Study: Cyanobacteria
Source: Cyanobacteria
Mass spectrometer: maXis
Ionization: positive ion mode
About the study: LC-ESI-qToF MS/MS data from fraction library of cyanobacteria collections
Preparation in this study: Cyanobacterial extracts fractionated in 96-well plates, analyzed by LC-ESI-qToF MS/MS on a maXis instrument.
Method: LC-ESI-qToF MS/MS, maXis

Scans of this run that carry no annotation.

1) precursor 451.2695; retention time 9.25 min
119.084;0.29
129.976;0.30
173.014;0.31
198.126;0.31
226.949;0.42
293.173;0.30
381.303;1.00
395.340;0.29
449.275;0.29
449.313;0.63

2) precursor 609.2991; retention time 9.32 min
421.238;0.43
479.239;0.16
493.260;0.22
494.263;0.16
507.270;0.17
508.275;0.16
522.297;0.43
523.300;0.23
581.313;1.00
582.314;0.45

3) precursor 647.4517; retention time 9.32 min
128.072;0.15
129.076;0.09
207.104;0.15
241.118;0.41
242.125;0.13
269.112;0.10
287.124;1.00
287.262;0.08
288.129;0.09
467.311;0.21

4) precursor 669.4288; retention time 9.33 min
169.070;0.06
223.092;0.05
226.137;0.06
287.684;0.05
309.106;1.00
310.110;0.09
343.220;0.06
489.290;0.18
494.283;0.05
666.457;0.06

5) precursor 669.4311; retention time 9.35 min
150.052;0.05
226.952;0.04
247.103;0.03
309.106;1.00
310.109;0.11
449.167;0.02
489.294;0.11
490.314;0.03
666.475;0.03
667.401;0.03

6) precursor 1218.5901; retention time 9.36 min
226.956;0.14
362.927;0.08
461.042;0.07
601.242;0.07
609.340;1.00
609.476;0.07
610.341;0.37
631.321;0.09
795.985;0.08
1177.281;0.09

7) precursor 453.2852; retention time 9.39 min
109.097;0.60
139.116;0.52
141.127;0.53
149.020;0.55
219.008;0.61
296.679;0.53
367.139;0.67
384.201;0.77
413.390;0.51
451.231;1.00

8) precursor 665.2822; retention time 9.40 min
243.165;0.07
309.106;1.00
310.108;0.19
457.299;0.07
489.298;0.37
515.237;0.07
561.290;0.16
589.278;0.30
590.274;0.13
591.301;0.23

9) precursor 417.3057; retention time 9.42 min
131.088;0.35
147.118;0.34
176.079;0.42
191.108;0.48
191.190;0.35
381.316;0.71
384.333;0.38
399.158;0.35
399.322;1.00
400.332;0.38

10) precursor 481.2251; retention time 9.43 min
153.059;0.07
313.278;0.06
343.157;0.07
439.320;1.00
440.322;0.31
441.318;0.16
442.316;0.07
449.407;0.07
457.331;0.27
458.323;0.08

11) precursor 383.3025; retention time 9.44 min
169.100;0.16
185.132;0.17
197.136;0.19
199.149;0.16
211.148;0.16
225.167;0.20
253.194;0.17
365.321;1.00
366.323;0.30
381.297;0.26

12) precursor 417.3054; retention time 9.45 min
135.118;0.34
147.126;0.39
173.101;0.34
175.110;0.28
191.103;0.64
381.314;0.58
382.318;0.63
399.323;1.00
400.333;0.45
414.381;0.28

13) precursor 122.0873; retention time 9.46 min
101.958;0.29
103.959;0.28
106.065;0.67
107.071;1.00
108.076;0.57
120.076;0.33

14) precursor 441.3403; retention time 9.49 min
135.079;0.31
149.098;0.41
161.136;0.66
175.145;0.30
177.163;0.38
199.144;0.30
215.179;0.30
287.234;0.45
407.362;0.30
439.317;1.00

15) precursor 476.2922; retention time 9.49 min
109.019;0.28
139.054;0.32
158.963;0.32
173.111;0.28
188.115;0.41
288.035;0.28
473.090;1.00
473.168;0.31
473.320;0.31
474.122;0.33

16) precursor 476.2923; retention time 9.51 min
168.066;0.32
172.113;0.21
270.977;0.12
288.035;0.14
399.246;0.16
473.104;1.00
473.326;0.14
473.356;0.12
474.107;0.30
474.314;0.23

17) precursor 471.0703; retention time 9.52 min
116.051;0.43
128.148;0.19
172.116;1.00
173.074;0.15
174.122;0.18
208.078;0.23
288.043;0.16
393.854;0.17
468.536;0.31
469.292;0.29

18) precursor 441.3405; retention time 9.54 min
95.085;0.51
123.116;0.88
135.116;0.56
147.124;0.78
177.171;0.79
178.167;0.58
215.181;1.00
233.194;0.53
238.183;0.57
301.238;0.52

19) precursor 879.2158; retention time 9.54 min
172.116;0.23
173.118;0.03
286.032;0.04
471.105;1.00
472.108;0.24
473.103;0.66
474.103;0.18
475.101;0.07
522.596;0.06
523.602;0.06

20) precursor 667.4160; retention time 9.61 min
147.081;0.15
150.050;0.28
204.061;0.10
263.101;1.00
393.132;0.12
443.285;0.43
487.272;0.11
534.917;0.11
664.438;0.12
665.429;0.10

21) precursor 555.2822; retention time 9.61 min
172.115;0.71
173.081;0.59
221.142;0.77
296.093;0.58
327.198;0.57
428.089;0.58
520.884;0.61
536.312;0.63
552.359;0.76
553.397;1.00

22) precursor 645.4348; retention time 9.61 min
164.070;0.20
195.114;0.45
207.101;0.14
239.104;0.55
240.108;0.16
241.119;0.14
285.108;1.00
286.111;0.15
465.295;0.58
466.299;0.16

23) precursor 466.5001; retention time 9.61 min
128.145;0.48
214.253;1.00
265.143;0.57
265.979;0.82
311.288;0.49
410.749;0.54
447.389;0.63
463.300;0.69
463.793;0.64
464.274;0.77

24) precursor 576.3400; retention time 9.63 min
210.117;0.56
222.143;0.48
366.731;0.54
450.277;0.53
561.284;0.63
565.543;0.51
573.354;1.00
573.429;0.72
573.902;0.78
574.443;0.57

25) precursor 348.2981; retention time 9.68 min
160.129;1.00
218.175;0.80
256.971;0.80
277.871;0.82

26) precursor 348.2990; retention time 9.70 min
110.094;0.71
137.135;1.00
141.979;0.77
167.119;0.68
188.156;0.76
249.044;0.68
255.045;0.92
305.177;0.61
308.265;0.69
341.092;0.60

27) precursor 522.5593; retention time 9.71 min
221.138;0.47
270.317;0.66
271.312;0.52
293.206;0.44
295.028;0.60
301.211;0.51
305.918;0.44
485.291;0.50
490.304;0.43
520.582;1.00

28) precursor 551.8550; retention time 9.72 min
140.070;1.00
162.950;0.68
209.022;0.78
253.304;0.87
261.127;0.75
297.181;0.75
478.891;0.70
548.412;0.90
549.391;0.71
550.240;0.73

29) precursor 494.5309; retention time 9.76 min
173.077;0.35
217.095;0.40
243.276;0.35
335.199;0.41
359.233;0.36
388.321;0.42
427.312;0.38
437.271;0.38
455.318;0.38
492.550;1.00

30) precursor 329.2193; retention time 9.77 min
111.117;0.26
267.269;0.35
268.270;0.40
285.280;1.00
286.279;0.99
303.298;0.24
304.297;0.27
326.356;0.46
327.244;0.50
327.342;0.47

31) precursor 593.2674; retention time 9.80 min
310.305;0.44
436.236;0.45
491.263;0.41
525.405;0.42
532.433;0.48
537.287;1.00
564.270;0.43
565.287;0.73
565.319;0.87
590.411;0.63

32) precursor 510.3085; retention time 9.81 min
108.074;0.21
133.086;0.21
200.094;0.21
223.173;0.22
356.214;0.22
507.222;0.22
508.293;0.25
508.368;0.41
508.540;0.36
508.579;1.00

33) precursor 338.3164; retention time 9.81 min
95.093;0.23
203.076;0.20
207.140;0.27
256.263;1.00
256.311;0.28
257.275;0.19
295.141;0.15
297.281;0.21
299.842;0.15
321.282;0.17

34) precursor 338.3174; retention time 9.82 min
207.204;0.22
209.227;0.20
233.125;0.21
254.290;0.20
256.263;1.00
257.267;0.29
277.142;0.22
292.162;0.26
292.917;0.26
336.172;0.22

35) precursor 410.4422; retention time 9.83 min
101.000;0.42
163.146;0.47
173.037;0.44
175.151;0.43
217.116;0.46
221.127;0.43
254.207;0.61
285.215;0.45
319.157;0.49
329.240;1.00

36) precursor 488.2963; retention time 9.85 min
234.147;0.33
289.089;0.33
351.209;0.54
351.704;0.34
358.257;0.29
465.267;0.32
477.852;0.31
478.909;0.31
486.286;1.00
486.367;0.37

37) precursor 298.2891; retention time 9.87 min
131.089;0.48
144.149;0.39
158.960;1.00
175.116;0.40
223.199;0.43
245.967;0.45
257.238;0.71
283.189;0.78
295.028;0.42
296.181;0.40

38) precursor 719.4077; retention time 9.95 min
182.112;0.12
211.168;0.12
226.951;0.22
352.229;1.00
353.238;0.24
519.916;0.11
583.879;0.13
717.411;0.15
717.457;0.15
717.593;0.17

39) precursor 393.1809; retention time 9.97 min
111.119;0.66
133.102;0.73
149.025;0.72
161.095;0.64
195.123;0.66
241.260;0.65
311.344;0.81
355.256;0.91
391.306;1.00
391.334;0.66

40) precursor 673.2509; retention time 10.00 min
562.311;0.79
583.259;0.55
599.262;0.88
600.264;1.00
627.260;0.75
628.252;0.67
629.312;0.52
637.415;0.53
656.294;0.59
671.387;0.61

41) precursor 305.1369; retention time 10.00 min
149.017;0.46
169.124;0.43
202.867;0.57
219.989;0.43
303.110;0.52
303.144;1.00
303.183;0.49

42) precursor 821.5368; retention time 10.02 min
182.896;0.50
186.077;0.47
226.950;1.00
339.217;0.47
393.174;0.49
447.906;0.62
458.286;0.47
522.602;0.52
528.192;0.49
651.327;0.47

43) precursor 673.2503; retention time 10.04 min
226.949;0.52
226.973;0.55
401.921;0.52
599.269;0.88
600.263;1.00
609.244;0.61
640.474;0.49
655.280;0.77
671.398;0.42
671.487;0.57

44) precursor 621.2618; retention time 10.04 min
226.951;0.27
459.223;0.21
461.229;0.18
533.250;0.29
549.279;0.24
561.286;1.00
562.284;0.36
563.294;0.21
592.282;0.25
593.303;0.47

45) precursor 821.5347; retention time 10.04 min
221.086;0.76
226.958;1.00
311.937;0.61
379.934;0.63
414.259;0.65
418.913;0.65
466.100;0.62
481.871;0.62
487.068;0.63
702.862;0.70

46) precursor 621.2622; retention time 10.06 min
459.217;0.09
460.222;0.16
461.231;0.21
505.220;0.16
533.259;0.13
534.253;0.16
561.286;1.00
562.286;0.37
563.297;0.13
593.272;0.23

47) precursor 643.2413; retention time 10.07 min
136.077;0.26
173.082;0.35
177.134;0.28
237.134;0.25
306.897;0.25
639.405;0.47
640.412;1.00
640.468;0.26
641.403;0.36
641.442;0.29

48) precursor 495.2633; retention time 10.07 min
173.079;0.20
223.173;0.24
226.949;1.00
227.128;0.24
261.131;0.25
456.124;0.22
467.286;0.21
492.553;0.47
493.329;0.39
493.419;0.22

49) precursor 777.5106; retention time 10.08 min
133.070;0.74
135.002;0.99
165.014;0.70
226.950;1.00
302.141;0.86
369.237;0.77
414.273;0.99
456.320;0.74
643.271;0.81
665.341;0.75

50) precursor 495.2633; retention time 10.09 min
158.965;0.74
226.950;1.00
233.119;0.42
337.271;0.43
356.242;0.46
417.250;0.47
419.321;0.46
492.545;0.60
493.282;0.57
493.551;0.47

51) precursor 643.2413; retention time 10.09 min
173.081;0.62
209.123;0.25
237.128;0.38
306.114;0.24
377.178;0.25
572.480;0.25
623.499;0.24
640.413;1.00
641.013;0.25
641.452;0.45

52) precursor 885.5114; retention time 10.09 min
301.143;0.04
413.267;0.28
414.267;0.08
430.916;0.05
473.107;0.04
494.561;0.07
495.299;1.00
496.302;0.35
496.577;0.03
497.300;0.05

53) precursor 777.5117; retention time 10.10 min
158.996;0.39
226.949;0.37
240.094;0.30
305.175;0.45
385.229;0.39
389.098;0.35
413.267;1.00
414.264;0.36
435.267;0.31
773.499;0.32

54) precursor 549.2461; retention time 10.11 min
413.261;0.57
433.203;0.34
435.248;0.79
436.259;0.33
447.216;1.00
448.223;0.65
473.195;0.37
475.218;0.42
521.289;0.72
547.271;0.69

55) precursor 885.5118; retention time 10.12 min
226.948;0.17
301.146;0.12
327.176;0.17
413.268;0.54
414.265;0.17
473.101;0.13
494.573;0.17
495.301;1.00
495.574;0.27
496.304;0.66

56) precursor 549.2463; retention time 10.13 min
419.232;0.34
433.215;0.40
434.244;0.46
435.253;0.84
447.212;0.41
476.219;0.40
481.267;0.46
521.286;0.94
547.269;1.00
547.393;0.43

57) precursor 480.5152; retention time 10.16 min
177.168;0.59
228.227;0.59
242.284;1.00
254.287;0.54
256.308;0.84
291.152;0.58
444.309;0.68
447.283;0.57
478.265;0.58
478.328;0.61

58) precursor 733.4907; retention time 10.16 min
158.962;0.97
226.952;0.88
227.047;0.65
265.969;0.68
341.133;0.65
683.460;0.64
713.477;0.67
729.478;1.00
731.428;0.84
731.533;0.80

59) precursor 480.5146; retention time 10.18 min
165.119;0.69
177.046;0.72
194.128;0.63
242.287;0.72
265.217;0.70
413.254;0.76
437.333;0.75
441.290;1.00
460.285;0.63
478.426;0.66

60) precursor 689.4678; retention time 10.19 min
197.977;0.90
214.095;0.72
226.951;1.00
265.963;0.82
280.917;0.74
294.212;0.65
522.378;0.83
589.430;0.64
621.409;0.67
681.849;0.64
